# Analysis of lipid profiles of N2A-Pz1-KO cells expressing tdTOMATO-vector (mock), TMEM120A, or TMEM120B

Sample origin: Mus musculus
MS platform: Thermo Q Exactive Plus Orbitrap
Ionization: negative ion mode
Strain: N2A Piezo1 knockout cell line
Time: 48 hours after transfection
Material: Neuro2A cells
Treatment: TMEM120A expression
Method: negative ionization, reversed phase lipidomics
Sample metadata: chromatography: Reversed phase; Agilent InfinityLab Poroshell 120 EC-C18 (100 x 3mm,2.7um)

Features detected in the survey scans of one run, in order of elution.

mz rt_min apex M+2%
586.505 12.58 7.1e4 -
241.145 12.58 5.8e4 -
638.427 12.58 5.4e4 -
821.536 12.58 2.8e5 -
739.541 12.58 2.3e5 -
664.419 12.58 2.0e5 -
712.470 12.58 1.5e5 25
937.542 12.58 9.7e4 -
835.308 12.58 9.0e4 -
405.301 12.58 4.8e4 -
361.257 12.59 1.6e5 -
900.522 12.59 1.3e5 -
778.526 12.59 1.2e5 -
668.477 12.59 9.9e4 -
785.536 12.59 8.2e4 -
636.388 12.59 8.1e4 -
959.023 12.59 6.4e4 -
680.416 12.59 5.4e4 -
453.406 12.60 1.7e5 -
440.323 12.60 1.0e5 -
961.771 12.60 6.4e4 -
640.625 12.60 6.0e4 -
647.456 12.60 6.0e4 -
457.082 12.60 5.0e4 -
665.422 12.61 9.3e4 -
257.240 12.61 9.1e4 -
316.254 12.61 6.8e4 -
206.007 12.61 6.6e4 -
611.408 12.61 6.2e4 -
880.536 12.61 5.0e4 -
824.539 12.61 4.7e4 -
847.537 12.62 3.3e5 13
441.320 12.62 1.9e5 -
867.542 12.62 1.5e5 -
722.498 12.62 1.2e5 -
718.504 12.62 9.6e4 -
364.322 12.62 7.2e4 -
637.459 12.62 6.7e4 -
871.537 12.63 3.0e5 -
935.552 12.63 1.8e5 -
708.447 12.63 1.6e5 -
379.283 12.63 7.7e4 -
925.544 12.63 6.5e4 -
819.541 12.64 1.8e5 -
727.454 12.64 8.7e4 -
938.545 12.64 5.7e4 -
667.475 12.64 3.9e5 -
796.573 12.64 1.4e5 -
226.058 12.65 2.3e5 -
692.488 12.65 1.9e5 -
958.522 12.65 8.6e4 -
831.497 12.65 5.8e4 -
478.294 12.65 5.4e4 -
839.552 12.66 2.4e5 -
748.478 12.66 1.5e5 -
873.462 12.66 8.1e4 -
255.197 12.66 6.9e4 -
418.302 12.66 5.7e4 -
941.542 12.67 2.0e5 -
690.436 12.67 8.7e4 -
398.335 12.67 6.7e4 -
923.574 12.67 6.2e4 -
779.529 12.67 6.2e4 -
979.556 12.67 5.6e4 -
271.191 12.67 5.3e4 -
691.493 12.67 5.1e4 -
787.534 12.67 4.9e4 -
893.557 12.68 9.0e4 -
470.254 12.68 5.8e4 -
609.902 12.69 6.0e4 -
397.332 12.70 2.2e5 -
739.489 12.70 1.1e5 -
761.536 12.70 1.0e5 -
936.556 12.70 1.0e5 -
360.261 12.70 9.8e4 -
469.390 12.70 6.4e4 -
662.403 12.70 6.0e4 -
646.406 12.70 4.7e4 -
841.572 12.70 2.7e5 -
792.520 12.70 1.2e5 -
942.545 12.70 1.1e5 -
951.562 12.70 8.0e4 -
847.555 12.70 7.9e4 -
821.582 12.70 7.0e4 -
735.521 12.70 6.5e4 -
897.552 12.71 2.0e5 23
999.543 12.71 9.0e4 -
1124.717 12.72 9.5e4 -
830.497 12.72 6.6e4 -
734.462 12.72 6.4e4 -
986.783 12.72 5.7e4 -
959.527 12.72 5.1e4 -
722.507 12.73 2.5e5 -
938.571 12.73 1.0e5 -
672.468 12.73 9.8e4 -
695.467 12.73 5.8e4 -
872.566 12.73 5.5e4 -
766.563 12.73 4.8e4 -
389.269 12.73 4.7e4 -
478.318 12.74 6.3e4 -
745.521 12.74 5.2e4 -
1123.714 12.75 1.7e5 -
801.558 12.75 1.1e5 -
257.240 12.75 8.0e4 -
671.465 12.76 2.4e5 -
945.563 12.76 2.3e5 -
937.567 12.76 1.7e5 -
809.576 12.76 7.9e4 -
633.450 12.76 4.7e4 -
407.295 12.77 2.8e5 -
290.969 12.77 7.3e4 -
795.560 12.77 5.9e4 -
650.327 12.77 5.8e4 -
871.564 12.77 2.1e5 -
501.358 12.77 2.0e5 -
864.502 12.77 1.7e5 -
605.455 12.77 1.5e5 -
1063.691 12.77 8.8e4 -
804.541 12.77 6.4e4 -
952.566 12.77 6.3e4 -
905.559 12.77 5.7e4 -
775.513 12.77 5.5e4 -
919.510 12.77 5.3e4 -
345.288 12.77 4.8e4 -
829.569 12.78 1.3e5 -
765.506 12.78 1.1e5 -
794.557 12.78 7.1e4 -
911.527 12.78 6.4e4 -
920.514 12.78 5.1e4 -
800.555 12.79 3.9e5 -
564.344 12.79 2.1e5 -
808.573 12.79 1.1e5 -
666.398 12.79 9.3e4 -
389.269 12.79 6.0e4 -
201.941 12.79 6.0e4 -
215.092 12.79 5.6e4 -
1005.572 12.79 5.5e4 -
495.405 12.79 4.8e4 -
1025.559 12.80 1.6e5 -
622.373 12.80 1.3e5 -
738.485 12.80 1.1e5 -
926.537 12.80 8.5e4 -
946.567 12.80 7.2e4 -
522.322 12.80 7.0e4 -
346.177 12.80 5.4e4 -
606.458 12.80 4.9e4 -
232.085 12.80 4.8e4 -
822.588 12.81 1.2e5 -
846.541 12.81 8.6e4 -
765.540 12.82 1.9e5 -
408.299 12.82 8.7e4 -
425.363 12.82 6.7e4 -
1133.697 12.82 6.7e4 -
896.576 12.82 6.6e4 -
255.160 12.82 6.1e4 -
267.144 12.82 5.3e4 -
467.006 12.82 5.1e4 -
787.551 12.83 2.7e5 -
823.535 12.83 9.1e4 -
744.519 12.83 8.3e4 -
756.566 12.83 5.9e4 -
623.376 12.83 5.8e4 -
623.917 12.83 5.4e4 -
796.514 12.83 4.9e4 -
705.508 12.83 9.4e4 -
721.483 12.83 9.0e4 -
823.591 12.83 5.6e4 -
612.521 12.83 5.4e4 -
927.541 12.83 5.3e4 -
461.342 12.83 5.3e4 -
257.240 12.84 1.0e5 -
837.281 12.84 7.6e4 -
847.447 12.84 6.7e4 -
544.966 12.84 4.7e4 -
820.573 12.85 9.3e4 -
795.540 12.85 8.5e4 -
822.534 12.85 7.5e4 -
1082.687 12.85 7.4e4 -
412.285 12.85 5.6e4 -
834.305 12.86 3.8e5 -
734.932 12.86 3.0e5 -
361.311 12.86 2.7e5 -
566.479 12.86 2.3e5 -
1049.558 12.86 1.9e5 -
569.453 12.86 1.1e5 -
732.528 12.86 9.9e4 -
349.311 12.86 9.1e4 -
1029.571 12.86 8.5e4 -
970.531 12.86 5.2e4 -
983.531 12.86 4.8e4 -
659.465 12.86 4.7e4 -
824.567 12.87 9.8e4 -
929.559 12.87 7.9e4 -
943.513 12.87 7.3e4 -
961.478 12.87 6.2e4 -
445.368 12.87 6.2e4 -
751.534 12.88 1.7e5 -
326.187 12.88 1.5e5 -
379.358 12.88 9.7e4 -
439.379 12.88 5.6e4 -
735.433 12.89 2.8e5 -
731.524 12.89 2.3e5 -
835.307 12.89 1.5e5 -
660.460 12.89 1.1e5 -
985.479 12.89 9.4e4 -
991.556 12.89 7.8e4 -
352.330 12.89 7.5e4 -
467.303 12.89 7.1e4 -
279.163 12.89 6.0e4 -
295.264 12.89 5.2e4 -
825.568 12.90 1.0e5 -
814.553 12.90 6.7e4 -
457.426 12.90 6.2e4 -
919.509 12.90 5.8e4 -
650.440 12.90 5.7e4 -
884.718 12.90 5.3e4 -
771.539 12.90 5.1e4 -
271.228 12.90 4.9e4 -
812.547 12.90 3.3e5 -
852.565 12.90 8.4e4 -
621.402 12.90 7.9e4 -
629.463 12.90 6.7e4 -
1032.277 12.90 5.3e4 -
846.542 12.90 5.3e4 -
267.160 12.90 5.1e4 -
439.415 12.90 5.0e4 -
351.327 12.91 2.9e5 -
845.558 12.91 1.3e5 -
293.179 12.91 8.4e4 -
461.342 12.91 7.9e4 -
565.462 12.91 6.6e4 -
239.060 12.92 1.1e5 -
411.348 12.92 1.1e5 -
357.301 12.92 8.4e4 -
661.464 12.92 8.0e4 -
794.536 12.92 7.2e4 -
415.360 12.92 7.1e4 -
858.557 12.92 7.0e4 -
762.248 12.92 6.4e4 -
566.442 12.93 3.4e5 -
722.535 12.93 2.3e5 -
1135.712 12.93 1.2e5 -
993.572 12.93 1.2e5 -
858.521 12.93 1.1e5 -
890.517 12.93 7.6e4 -
347.272 12.93 6.4e4 -
473.384 12.94 2.9e5 -
797.536 12.94 2.7e5 25
730.473 12.94 8.7e4 -
327.180 12.94 5.3e4 -
416.323 12.95 2.8e5 -
371.316 12.95 1.4e5 -
623.598 12.95 9.9e4 -
595.567 12.95 8.8e4 -
459.367 12.95 7.7e4 -
554.479 12.95 7.1e4 -
315.254 12.95 5.8e4 -
665.503 12.95 5.2e4 -
372.316 12.96 3.0e5 85
848.548 12.96 2.4e5 -
708.528 12.96 1.4e5 -
860.612 12.96 8.1e4 -
692.477 12.96 6.3e4 -
903.560 12.96 5.7e4 -
870.551 12.96 2.5e5 -
627.568 12.96 1.7e5 -
748.443 12.96 9.8e4 -
631.471 12.96 8.5e4 -
551.540 12.96 8.3e4 -
421.299 12.96 8.2e4 -
994.575 12.96 7.0e4 -
757.542 12.96 6.9e4 -
427.360 12.96 6.1e4 -
731.476 12.96 5.9e4 -
826.570 12.96 5.1e4 -
499.400 12.97 3.5e5 -
920.633 12.97 2.4e5 -
729.469 12.97 2.4e5 -
407.283 12.97 1.7e5 -
723.538 12.97 1.0e5 -
734.477 12.97 8.3e4 -
1136.715 12.97 8.2e4 -
433.332 12.97 7.8e4 -
697.482 12.97 7.6e4 -
791.522 12.97 6.7e4 -
475.301 12.97 5.3e4 -
585.329 12.97 5.2e4 -
707.549 12.97 5.0e4 -
692.452 12.98 2.6e5 -
832.513 12.98 2.5e5 -
471.442 12.98 1.6e5 -
710.463 12.98 9.3e4 -
848.606 12.98 6.4e4 -
1119.717 12.98 6.3e4 -
707.524 12.99 2.8e5 -
747.942 12.99 1.0e5 -
410.314 12.99 7.7e4 -
412.285 12.99 6.3e4 -
705.488 12.99 6.0e4 -
298.156 12.99 5.7e4 -
598.505 12.99 5.5e4 -
475.030 12.99 5.3e4 -
868.586 13.00 2.2e5 -
761.536 13.00 2.1e5 -
579.535 13.00 2.1e5 -
687.481 13.00 1.4e5 -
429.376 13.00 1.3e5 -
375.309 13.00 1.3e5 -
938.516 13.00 9.1e4 -
878.579 13.00 6.8e4 -
472.386 13.00 6.8e4 -
884.575 13.00 5.1e4 -
675.489 13.01 1.5e5 -
691.473 13.01 1.3e5 -
960.031 13.01 9.8e4 -
846.561 13.01 7.2e4 -
949.587 13.01 7.1e4 -
471.367 13.01 6.5e4 -
850.584 13.01 5.7e4 -
408.287 13.01 5.2e4 -
775.536 13.02 2.5e5 -
736.478 13.02 1.7e5 -
710.477 13.02 1.5e5 -
857.556 13.02 1.5e5 -
796.513 13.02 8.0e4 -
933.287 13.02 7.5e4 -
717.489 13.02 7.2e4 -
449.361 13.02 5.8e4 -
1051.570 13.02 5.7e4 -
686.478 13.02 3.4e5 -
899.567 13.02 1.9e5 -
398.332 13.02 8.6e4 -
487.360 13.02 7.1e4 -
492.888 13.02 5.7e4 -
313.078 13.02 5.6e4 -
383.353 13.03 3.3e5 -
443.336 13.03 2.6e5 -
764.559 13.03 2.1e5 -
896.575 13.03 1.1e5 -
257.240 13.03 1.1e5 -
940.533 13.03 6.7e4 -
1107.691 13.03 6.0e4 -
269.176 13.03 4.9e4 -
459.348 13.03 4.9e4 -
848.577 13.04 3.3e5 -
687.534 13.04 2.0e5 -
959.529 13.04 1.1e5 -
269.212 13.04 1.0e5 -
770.536 13.04 8.8e4 -
737.481 13.04 8.2e4 -
765.596 13.04 8.2e4 -
883.571 13.04 8.0e4 -
760.949 13.04 8.0e4 -
420.317 13.04 6.6e4 -
668.656 13.04 6.5e4 -
299.223 13.04 6.5e4 -
837.281 13.04 6.3e4 -
823.564 13.04 5.7e4 -
225.150 13.04 5.2e4 -
201.941 13.04 5.2e4 -
327.181 13.04 4.8e4 -
824.546 13.05 2.0e5 -
739.534 13.05 9.9e4 -
832.325 13.05 9.6e4 -
749.574 13.05 8.1e4 -
819.541 13.05 5.0e4 -
806.557 13.06 2.9e5 -
925.590 13.06 1.9e5 -
755.487 13.06 1.3e5 -
687.548 13.06 1.2e5 -
1013.866 13.06 9.5e4 -
297.243 13.06 8.8e4 -
985.835 13.06 7.2e4 -
236.971 13.06 5.4e4 -
409.311 13.07 2.1e5 -
401.324 13.07 7.8e4 -
928.593 13.07 6.3e4 -
498.970 13.07 4.8e4 -
419.314 13.08 2.4e5 -
400.332 13.08 1.2e5 -
433.299 13.08 8.4e4 -
621.402 13.08 6.5e4 -
1039.881 13.08 6.2e4 -
243.160 13.08 4.7e4 -
895.573 13.09 2.5e5 -
738.541 13.09 1.5e5 -
442.339 13.09 1.4e5 -
761.451 13.09 8.6e4 -
688.484 13.09 5.4e4 -
1133.705 13.09 4.7e4 -
708.447 13.09 3.2e5 -
816.568 13.09 1.3e5 -
762.496 13.09 8.3e4 -
953.578 13.09 6.9e4 -
373.288 13.09 5.9e4 -
592.494 13.09 5.8e4 -
807.561 13.10 1.5e5 -
760.496 13.10 1.5e5 -
948.583 13.10 1.5e5 -
384.356 13.10 8.8e4 -
